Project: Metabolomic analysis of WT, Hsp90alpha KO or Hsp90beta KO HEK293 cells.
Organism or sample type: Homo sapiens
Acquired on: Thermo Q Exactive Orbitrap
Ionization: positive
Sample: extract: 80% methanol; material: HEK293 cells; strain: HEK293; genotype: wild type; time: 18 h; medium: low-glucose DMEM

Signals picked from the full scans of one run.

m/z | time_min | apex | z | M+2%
377.166 | 12.83 | 3.8e4 | - | -
273.037 | 12.86 | 2.7e5 | 1 | -
313.029 | 12.86 | 1.4e5 | - | -
291.047 | 12.86 | 1.3e5 | - | -
426.090 | 12.86 | 1.0e5 | - | -
183.975 | 12.86 | 9.8e4 | - | -
414.897 | 12.86 | 7.4e4 | - | -
380.112 | 12.86 | 5.7e4 | - | -
304.032 | 12.86 | 5.3e4 | - | -
391.182 | 12.86 | 4.2e4 | - | -
308.075 | 12.86 | 4.0e4 | - | -
290.063 | 12.86 | 3.2e4 | - | -
427.095 | 12.88 | 7.6e4 | - | -
331.076 | 12.88 | 2.7e4 | - | -
234.077 | 12.90 | 6.0e4 | - | -
482.996 | 12.90 | 4.8e4 | - | -
416.873 | 12.92 | 1.7e5 | - | -
315.130 | 12.92 | 1.6e5 | - | -
388.030 | 12.92 | 1.5e5 | - | -
500.023 | 12.92 | 1.4e5 | 1 | 14
298.123 | 12.92 | 1.3e5 | - | -
338.115 | 12.92 | 1.1e5 | - | -
440.143 | 12.92 | 9.3e4 | - | -
505.040 | 12.92 | 5.0e4 | - | -
229.980 | 12.92 | 3.9e4 | - | -
436.879 | 12.92 | 3.7e4 | - | -
410.012 | 12.92 | 3.6e4 | - | -
211.008 | 12.94 | 8.3e4 | - | -
262.907 | 12.94 | 7.9e4 | - | -
292.102 | 12.94 | 5.2e4 | - | -
437.133 | 12.94 | 4.6e4 | - | -
332.095 | 12.94 | 4.3e4 | - | -
503.891 | 12.94 | 3.4e4 | - | -
192.077 | 12.94 | 3.1e4 | - | -
393.047 | 12.94 | 2.7e4 | - | -
189.026 | 12.96 | 3.6e5 | - | -
207.998 | 12.96 | 3.5e5 | 1 | -
88.039 | 12.96 | 8.0e4 | - | -
338.902 | 12.96 | 6.8e4 | - | -
205.155 | 12.96 | 4.9e4 | - | -
